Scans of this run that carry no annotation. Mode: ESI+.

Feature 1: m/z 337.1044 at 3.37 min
# big peaks, above 25% of base peak
337.106, 335.178, 326.107, 151.040, 284.111, 306.826, 169.086, 229.070, 272.001, 159.019
# mid-size peaks, 5-25%
207.059, 197.103, 215.018, 321.103, 227.070, 335.119, 295.026, 335.061, 148.074, 152.009, 125.062, 199.963

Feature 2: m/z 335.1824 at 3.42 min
# big peaks, above 25% of base peak
335.184, 333.059, 117.056, 316.136, 222.110
# mid-size peaks, 5-25%
141.073, 110.069, 307.940, 200.067, 176.073, 253.871, 169.018, 193.070, 207.005, 333.174, 231.039, 332.983, 189.128, 247.079, 271.023, 205.035, 227.139

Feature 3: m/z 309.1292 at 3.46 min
# big peaks, above 25% of base peak
309.131
# mid-size peaks, 5-25%
273.148, 248.151, 127.074, 155.074, 185.080, 275.209, 135.078, 241.075, 179.115, 245.046, 247.117, 279.158, 156.072, 218.033, 293.192, 304.077, 195.074, 275.153, 281.141, 251.163, 173.113

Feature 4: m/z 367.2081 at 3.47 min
# big peaks, above 25% of base peak
367.210, 365.191, 365.135, 163.073, 183.105
# mid-size peaks, 5-25%
307.151, 250.163, 293.178, 119.088, 307.112, 207.134, 245.096, 275.130, 339.032, 343.114, 365.230, 331.212, 185.099, 332.191, 350.088, 266.147, 309.161

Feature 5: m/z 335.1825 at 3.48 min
# big peaks, above 25% of base peak
335.185, 98.061, 231.115, 173.158, 254.125, 160.126, 181.048, 187.096, 215.986, 242.106, 167.072, 321.138, 333.147, 182.053, 221.090, 126.106, 333.176, 165.083, 315.878, 155.086, 281.151, 301.139

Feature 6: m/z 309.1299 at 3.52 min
# big peaks, above 25% of base peak
309.130
# mid-size peaks, 5-25%
307.176, 227.253, 191.143, 169.052, 255.123, 155.108, 135.090, 180.120, 191.077, 305.094, 225.070, 281.111, 299.079, 221.119, 246.131, 266.111, 272.184, 171.101, 189.122, 275.194, 249.149

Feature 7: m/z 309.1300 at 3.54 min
# big peaks, above 25% of base peak
309.129
# mid-size peaks, 5-25%
293.208, 268.057, 109.064, 245.133, 275.203, 302.131, 307.184, 258.042, 291.190, 155.108, 169.965, 255.107, 307.091, 195.989, 293.161, 307.150, 120.079, 205.015, 160.123, 245.236, 291.156

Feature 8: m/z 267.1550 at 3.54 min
# big peaks, above 25% of base peak
267.155, 164.061, 244.096, 155.007
# mid-size peaks, 5-25%
139.117, 200.064, 205.109, 233.108, 99.044, 107.045, 184.165, 247.067, 209.145, 231.024, 128.985, 204.044, 251.162, 161.115, 95.046, 100.035, 111.118, 248.088

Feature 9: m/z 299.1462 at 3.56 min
# big peaks, above 25% of base peak
299.147, 280.067, 109.101, 267.191, 190.093, 213.095, 289.161
# mid-size peaks, 5-25%
264.172, 199.133, 265.179, 265.144, 209.041, 246.135, 280.911, 155.106, 179.056, 293.062, 187.080, 231.109, 241.099, 247.087, 257.016

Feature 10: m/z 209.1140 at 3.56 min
# big peaks, above 25% of base peak
209.117, 105.035, 133.103
# mid-size peaks, 5-25%
149.058, 137.102, 107.050, 153.099, 109.099, 203.095, 138.101, 137.081, 192.144, 151.111, 151.070, 121.098, 134.096, 191.144, 193.162

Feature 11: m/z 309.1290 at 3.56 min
# big peaks, above 25% of base peak
309.130, 225.082, 291.199, 286.078, 221.102
# mid-size peaks, 5-25%
247.082, 245.047, 182.064, 268.080, 136.950, 265.102, 177.105, 127.112, 133.021, 210.088, 249.156, 247.136, 183.100, 237.148, 293.070, 207.016, 263.056

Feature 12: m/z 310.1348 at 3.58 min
# big peaks, above 25% of base peak
310.135, 291.197, 192.084, 293.224, 268.066, 205.121, 251.080, 147.048, 173.128, 111.084, 241.065, 257.191, 291.069, 200.084, 207.056, 251.162, 294.106, 149.040, 215.134, 275.083, 255.170, 273.187

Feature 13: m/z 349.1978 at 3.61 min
# big peaks, above 25% of base peak
349.198
# mid-size peaks, 5-25%
313.166, 107.066, 347.184, 85.056, 129.096, 313.211, 275.150, 192.087, 206.100, 97.066, 288.106, 189.087, 322.056, 173.081, 289.158, 284.138, 331.067, 315.238, 165.050, 206.066, 303.053

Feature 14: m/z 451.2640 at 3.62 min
# big peaks, above 25% of base peak
451.267, 449.249, 245.139
# mid-size peaks, 5-25%
213.121, 417.216, 239.140, 189.105, 255.104, 404.153, 162.080, 163.078, 246.129, 279.168, 291.173, 335.183, 403.089, 160.992, 231.133, 245.105, 269.085, 313.102, 125.068

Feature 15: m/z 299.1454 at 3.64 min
# big peaks, above 25% of base peak
299.146
# mid-size peaks, 5-25%
127.079, 280.114, 167.075, 263.159, 288.136, 265.150, 281.154, 297.102, 107.048, 263.140, 115.050, 169.104, 227.037, 247.039, 197.090, 211.077, 111.114, 123.079, 213.095, 239.109, 265.082

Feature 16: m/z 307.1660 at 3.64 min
# big peaks, above 25% of base peak
235.062, 274.087, 285.129, 151.004, 165.098, 173.100, 238.094, 223.085, 262.101, 237.090, 305.172, 81.033, 167.059, 183.100, 242.900, 244.899, 272.924, 292.159, 172.074, 195.124, 261.100, 147.078

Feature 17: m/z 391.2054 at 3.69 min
# big peaks, above 25% of base peak
391.211, 389.250, 181.048, 189.111
# mid-size peaks, 5-25%
235.085, 339.115, 305.975, 111.078, 227.136, 389.200, 372.094, 214.063, 251.077, 291.125, 375.154, 141.087, 343.128, 345.130, 388.917, 171.101, 192.086, 203.091

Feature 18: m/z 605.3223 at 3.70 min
# big peaks, above 25% of base peak
605.326, 289.086
# mid-size peaks, 5-25%
573.748, 181.054, 473.251, 364.675, 97.101, 95.073, 209.119, 446.142, 138.055, 151.072, 536.978, 603.347, 137.062, 191.028, 299.138, 446.251, 591.194, 229.115, 241.107, 263.030

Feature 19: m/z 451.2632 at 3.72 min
# big peaks, above 25% of base peak
451.261, 449.252, 396.241, 163.070
# mid-size peaks, 5-25%
205.121, 197.087, 415.031, 227.142, 315.106, 393.228, 251.178, 240.105, 267.135, 353.183, 433.219, 179.106, 246.144, 123.083, 221.102, 289.134, 357.158, 377.205

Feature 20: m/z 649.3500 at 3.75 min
# big peaks, above 25% of base peak
649.353, 337.098, 351.221, 433.280, 525.635, 647.377, 363.178, 628.167, 233.119, 251.126, 473.716, 233.158, 302.124, 537.185, 277.095, 631.161, 367.204, 319.206, 552.230, 189.084, 199.133, 321.123

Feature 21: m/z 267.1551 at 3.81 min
# big peaks, above 25% of base peak
267.155, 236.122, 251.169, 169.055, 251.077, 217.113, 139.002, 223.081
# mid-size peaks, 5-25%
181.017, 168.000, 173.134, 121.100, 152.046, 231.082, 209.116, 250.068, 149.985, 154.061, 193.034, 203.146, 246.075, 263.851

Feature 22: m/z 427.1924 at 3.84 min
# big peaks, above 25% of base peak
427.191, 425.251, 289.175, 209.074, 425.215, 225.110
# mid-size peaks, 5-25%
300.141, 260.170, 409.048, 344.842, 184.106, 408.247, 173.094, 239.047, 95.057, 167.108, 221.099, 315.831, 251.124, 390.228, 313.059, 97.068

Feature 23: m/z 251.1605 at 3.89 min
# big peaks, above 25% of base peak
251.162
# mid-size peaks, 5-25%
233.117, 161.085, 216.934, 212.090, 244.971, 109.022, 151.111, 179.104, 233.075, 234.967, 109.097, 205.132, 233.155
# small peaks, below 5%
137.064, 203.001, 192.100, 237.102

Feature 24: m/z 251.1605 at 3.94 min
# big peaks, above 25% of base peak
251.160
# mid-size peaks, 5-25%
234.948, 83.048, 137.097, 233.150, 246.082, 127.987, 161.060, 233.118, 97.101, 109.101, 121.098, 159.117, 212.099, 235.049, 216.938, 223.001, 173.134, 247.139, 175.107, 241.093, 167.108

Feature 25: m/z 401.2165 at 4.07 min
# big peaks, above 25% of base peak
401.219, 213.110, 238.098
# mid-size peaks, 5-25%
227.118, 272.142, 281.101, 292.902, 157.041, 275.202, 345.256, 157.076, 397.137, 141.054, 184.988, 226.084, 229.089, 143.110, 227.073, 111.084, 175.097, 184.074, 263.082

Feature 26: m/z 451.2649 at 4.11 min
# big peaks, above 25% of base peak
451.268
# mid-size peaks, 5-25%
309.168, 189.111, 411.177, 251.129, 270.076, 433.260, 307.175, 376.084, 265.140, 395.127, 421.171, 391.683, 261.090, 295.087, 301.112, 207.070, 221.143, 224.082, 227.127, 183.099, 265.100

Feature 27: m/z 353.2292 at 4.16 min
# big peaks, above 25% of base peak
353.231, 351.211
# mid-size peaks, 5-25%
221.161, 96.089, 153.046, 255.081, 293.186, 149.076, 177.129, 244.102, 335.155, 121.056, 195.101, 231.115, 306.202, 350.986, 311.191, 295.220, 191.105, 155.066, 325.097, 344.110

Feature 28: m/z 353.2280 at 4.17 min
# big peaks, above 25% of base peak
353.232
# mid-size peaks, 5-25%
351.212, 307.898, 259.166, 107.076, 166.121, 170.079, 181.108, 251.156, 304.142, 277.181, 260.157, 291.135, 169.104, 336.221, 105.073, 239.124, 283.138, 285.065, 311.100, 315.177
# small peaks, below 5%
296.261

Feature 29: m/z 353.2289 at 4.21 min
# big peaks, above 25% of base peak
353.229, 351.208, 180.102, 238.103, 203.027
# mid-size peaks, 5-25%
292.234, 344.683, 221.146, 317.167, 337.113, 123.039, 206.103, 222.071, 345.701, 171.041, 257.156, 277.208, 145.096, 283.048, 209.156, 233.744, 209.113

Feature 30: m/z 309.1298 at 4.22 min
# big peaks, above 25% of base peak
309.132
# mid-size peaks, 5-25%
209.159, 107.085, 263.056, 290.144, 299.130, 161.055, 275.169, 286.894, 292.156, 291.156, 198.151, 293.213, 272.086, 293.178, 299.143, 115.106, 307.149, 175.073, 223.144, 303.150, 159.095

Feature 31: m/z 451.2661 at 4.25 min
# big peaks, above 25% of base peak
449.252, 451.267, 399.188, 375.868, 333.157
# mid-size peaks, 5-25%
171.112, 241.121, 219.075, 191.080, 276.122, 435.256, 165.091, 184.071, 267.956, 133.086, 261.115, 379.169, 416.086, 189.029, 375.185, 389.157, 211.096

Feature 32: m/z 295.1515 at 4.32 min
# big peaks, above 25% of base peak
295.152
# mid-size peaks, 5-25%
276.161, 265.063, 183.097, 190.060, 129.046, 153.135, 228.085, 238.186, 245.067, 179.029, 145.099, 149.135, 109.064, 293.164, 123.078, 277.135, 277.175, 223.132, 226.950, 249.160, 231.166

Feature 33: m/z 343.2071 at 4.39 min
# big peaks, above 25% of base peak
343.212, 163.072, 203.078, 142.064, 159.127
# mid-size peaks, 5-25%
211.130, 251.206, 327.150, 233.078, 281.198, 341.287, 270.161, 289.090, 290.222, 327.186, 261.058, 278.180, 293.222, 139.070, 235.141, 241.749, 325.136

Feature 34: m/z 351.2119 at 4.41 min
# big peaks, above 25% of base peak
351.211, 349.196, 165.065, 294.366, 227.145, 215.123, 217.078, 191.105
# mid-size peaks, 5-25%
183.097, 144.067, 197.103, 207.105, 232.158, 203.036, 272.138, 342.163, 177.076, 235.095, 143.110, 255.066, 346.698, 169.075

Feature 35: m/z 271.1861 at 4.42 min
# big peaks, above 25% of base peak
271.189
# mid-size peaks, 5-25%
227.127, 191.105, 243.089, 243.182, 234.930, 257.089, 153.133, 252.968, 252.050, 195.101, 253.174, 105.052
# small peaks, below 5%
235.205, 255.158, 255.871, 221.043, 212.177

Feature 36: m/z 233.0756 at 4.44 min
# big peaks, above 25% of base peak
233.078, 209.099
# mid-size peaks, 5-25%
196.093, 220.093, 199.101, 217.075, 197.117, 189.076, 231.070, 162.057, 217.099, 224.085, 178.164

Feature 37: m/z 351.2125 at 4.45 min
# big peaks, above 25% of base peak
351.212, 349.198
# mid-size peaks, 5-25%
189.062, 276.161, 307.870, 265.121, 291.163, 227.091, 105.070, 111.122, 198.190, 349.138, 293.208, 163.113, 324.193, 132.068, 299.158, 245.077, 109.068, 244.064, 179.106, 235.064

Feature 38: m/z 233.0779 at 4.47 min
# big peaks, above 25% of base peak
233.077, 209.955
# mid-size peaks, 5-25%
172.914, 97.103, 199.133, 222.095, 124.039, 161.017, 211.085, 229.076, 212.964

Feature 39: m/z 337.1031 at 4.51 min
# big peaks, above 25% of base peak
337.106, 335.217
# mid-size peaks, 5-25%
280.134, 335.134, 287.083, 335.065, 214.084, 263.102, 279.012, 217.122, 335.179, 312.151, 272.066, 307.175, 317.171, 267.160, 303.230, 137.099, 161.128, 323.193, 196.110, 279.188

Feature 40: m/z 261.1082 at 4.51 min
# big peaks, above 25% of base peak
113.059
# mid-size peaks, 5-25%
261.107, 216.129, 243.104, 244.199, 114.063, 227.022, 139.009, 188.108, 251.036, 226.887, 225.139
# small peaks, below 5%
227.169, 128.926, 113.155

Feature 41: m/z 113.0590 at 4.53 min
# big peaks, above 25% of base peak
113.059
# mid-size peaks, 5-25%
112.916
# small peaks, below 5%
113.306, 113.518

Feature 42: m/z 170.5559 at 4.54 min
# big peaks, above 25% of base peak
147.051, 168.052, 161.017, 124.993, 160.041, 148.975, 154.071

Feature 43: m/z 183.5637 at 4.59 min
# big peaks, above 25% of base peak
179.020, 181.063, 172.057, 159.970, 161.011, 124.992, 146.002, 155.071, 163.013
# mid-size peaks, 5-25%
144.007, 101.042, 137.011, 165.090, 177.981, 118.999, 115.074, 145.016, 164.033, 181.040, 139.074, 142.998, 123.045

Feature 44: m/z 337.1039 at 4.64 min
# big peaks, above 25% of base peak
337.104, 335.188
# mid-size peaks, 5-25%
294.103, 271.138, 296.145, 283.098, 192.142, 301.011, 240.236, 256.094, 195.098, 261.103, 175.115, 177.129, 201.057, 171.000, 172.093, 121.092, 223.135, 283.168, 181.122, 193.123

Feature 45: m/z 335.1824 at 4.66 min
# big peaks, above 25% of base peak
335.179, 125.096, 148.123, 305.135, 144.998, 266.111, 278.101, 316.225, 167.036, 311.177, 235.089, 277.135, 276.168, 325.140, 327.151, 175.149, 257.099
# mid-size peaks, 5-25%
274.153, 203.146, 217.040, 263.076, 207.119

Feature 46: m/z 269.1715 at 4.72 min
# big peaks, above 25% of base peak
269.172, 223.130, 223.162
# mid-size peaks, 5-25%
263.059, 223.093, 150.065, 244.027, 224.131, 251.181, 247.042, 251.121, 252.178, 251.210, 208.040, 222.775, 265.082, 250.948, 233.187, 189.043, 230.927, 235.290

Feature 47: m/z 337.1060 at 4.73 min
# big peaks, above 25% of base peak
337.107, 335.219
# mid-size peaks, 5-25%
327.150, 173.121, 240.911, 303.136, 335.184, 206.069, 299.138, 278.057, 85.065, 95.085, 274.176, 275.159, 159.112, 217.069, 265.115, 291.156, 227.127, 317.164, 324.135, 213.013

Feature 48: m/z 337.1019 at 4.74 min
# big peaks, above 25% of base peak
337.104, 335.193, 305.166, 335.226, 293.209
# mid-size peaks, 5-25%
231.061, 167.110, 191.138, 275.077, 301.149, 245.055, 101.024, 285.899, 210.096, 283.101, 226.971, 291.149, 296.148, 194.082, 247.089, 285.135, 217.771

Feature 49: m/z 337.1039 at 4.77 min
# big peaks, above 25% of base peak
337.102
# mid-size peaks, 5-25%
327.136, 321.209, 165.951, 163.144, 228.058, 192.965, 265.108, 159.074, 267.063, 274.961, 213.077, 268.895, 319.238, 113.062, 154.132, 105.070, 136.117, 317.132, 197.120, 199.029, 267.089

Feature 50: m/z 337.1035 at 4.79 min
# big peaks, above 25% of base peak
337.105, 259.072
# mid-size peaks, 5-25%
171.103, 305.125, 331.120, 205.058, 330.342, 309.237, 328.683, 214.095, 156.044, 317.192, 335.183, 235.058, 175.110, 187.112, 335.220, 322.888, 280.116, 227.064, 237.117, 249.102

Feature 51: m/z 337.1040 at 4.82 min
# big peaks, above 25% of base peak
337.103, 335.300, 204.089, 229.106, 335.148
# mid-size peaks, 5-25%
140.079, 326.153, 236.137, 255.126, 279.051, 249.127, 247.110, 264.084, 318.146, 310.145, 310.864, 183.094, 197.008, 195.009, 240.055, 259.172, 185.064

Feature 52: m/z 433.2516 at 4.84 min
# big peaks, above 25% of base peak
426.184, 431.242, 209.116, 175.084, 420.145, 307.185, 99.071, 291.153, 307.160, 123.080, 107.080, 189.114, 252.128, 252.973, 383.660, 225.081, 234.152, 253.084, 255.113, 277.091, 287.163, 372.128

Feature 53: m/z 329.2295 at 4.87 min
# big peaks, above 25% of base peak
329.230
# mid-size peaks, 5-25%
307.164, 119.088, 183.102, 227.052, 92.058, 247.116, 285.115, 140.116, 143.105, 298.139, 110.104, 108.074, 201.150, 292.189, 281.097, 312.231, 277.108, 302.082, 307.213, 263.075, 221.190

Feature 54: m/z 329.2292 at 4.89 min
# big peaks, above 25% of base peak
329.230
# mid-size peaks, 5-25%
99.049, 209.150, 174.996, 157.116, 179.098, 151.109, 245.163, 312.911, 97.117, 252.081, 308.873, 175.112, 189.114, 271.065, 307.171, 283.134, 304.166, 121.098, 197.150, 229.118, 98.964

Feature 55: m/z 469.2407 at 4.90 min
# big peaks, above 25% of base peak
469.245
# mid-size peaks, 5-25%
300.147, 467.292, 291.091, 297.162, 234.103, 125.097, 200.151, 250.153, 278.166, 396.997, 251.136, 297.191, 439.190, 149.096, 161.092, 432.178, 91.050, 203.132, 211.090, 214.256, 219.019

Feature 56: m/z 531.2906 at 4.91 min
# big peaks, above 25% of base peak
277.141
# mid-size peaks, 5-25%
278.144, 171.093, 279.154, 411.189, 337.035, 405.410
# small peaks, below 5%
489.140, 137.057, 295.846, 433.250, 183.107, 321.933, 345.189, 184.071, 276.147, 287.129, 327.092, 339.974, 95.007, 270.141, 420.864

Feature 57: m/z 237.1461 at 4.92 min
# big peaks, above 25% of base peak
237.143, 124.052, 146.045
# mid-size peaks, 5-25%
168.961, 159.064, 153.017, 171.111, 179.034, 193.084

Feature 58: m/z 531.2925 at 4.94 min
# big peaks, above 25% of base peak
277.140, 278.145, 491.261, 456.163
# mid-size peaks, 5-25%
299.124, 405.880, 97.066, 109.101, 514.283, 531.296, 153.922, 244.114, 295.073, 379.258, 303.118, 327.258, 343.198, 393.214, 397.224, 494.316, 513.236, 277.188

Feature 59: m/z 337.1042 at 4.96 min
# big peaks, above 25% of base peak
337.102, 335.220, 262.110, 238.112
# mid-size peaks, 5-25%
159.112, 326.124, 261.208, 236.137, 335.265, 227.154, 81.029, 258.890, 261.041, 219.090, 297.174, 335.130, 303.160, 331.110, 181.124, 291.186, 99.081, 195.006

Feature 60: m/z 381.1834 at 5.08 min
# big peaks, above 25% of base peak
381.187, 379.190, 354.926, 373.036, 113.117, 107.087, 223.141, 229.031, 125.095, 95.040, 312.841, 379.241, 179.146, 263.082, 295.190
# mid-size peaks, 5-25%
309.213, 362.207, 135.050, 99.048, 219.031, 227.022, 309.076

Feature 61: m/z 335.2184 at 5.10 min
# big peaks, above 25% of base peak
102.065, 245.074, 216.161, 243.875, 209.070, 143.091, 313.183, 296.083, 99.079, 305.094, 219.175, 261.061, 285.085, 239.235, 168.863, 243.067, 333.205, 256.221, 320.282, 199.046, 203.058, 218.115

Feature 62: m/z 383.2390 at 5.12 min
# big peaks, above 25% of base peak
383.241, 381.260
# mid-size peaks, 5-25%
375.710, 181.049, 217.116, 361.128, 360.999, 322.170, 181.087, 323.114, 297.160, 248.013, 205.126, 253.132, 263.085, 265.140, 289.175, 335.221, 381.226, 137.090, 309.206, 185.134

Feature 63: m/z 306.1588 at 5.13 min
# big peaks, above 25% of base peak
147.117, 227.055, 92.096, 177.118, 285.108, 145.104, 274.090, 113.058, 257.064, 211.105, 207.142, 265.140, 114.089, 264.081, 285.081, 245.140, 249.087, 114.068, 236.085, 115.117, 237.105, 298.143

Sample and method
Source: Homo sapiens
Mass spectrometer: maXis
Study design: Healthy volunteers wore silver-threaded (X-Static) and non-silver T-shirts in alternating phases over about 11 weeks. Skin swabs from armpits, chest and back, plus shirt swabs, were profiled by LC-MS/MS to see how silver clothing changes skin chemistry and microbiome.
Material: skin swab, upper back
Clinical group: healthy
Method: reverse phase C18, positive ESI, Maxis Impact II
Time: Week 5
Project: Lululemon clothes study
Keywords: clothes, beauty
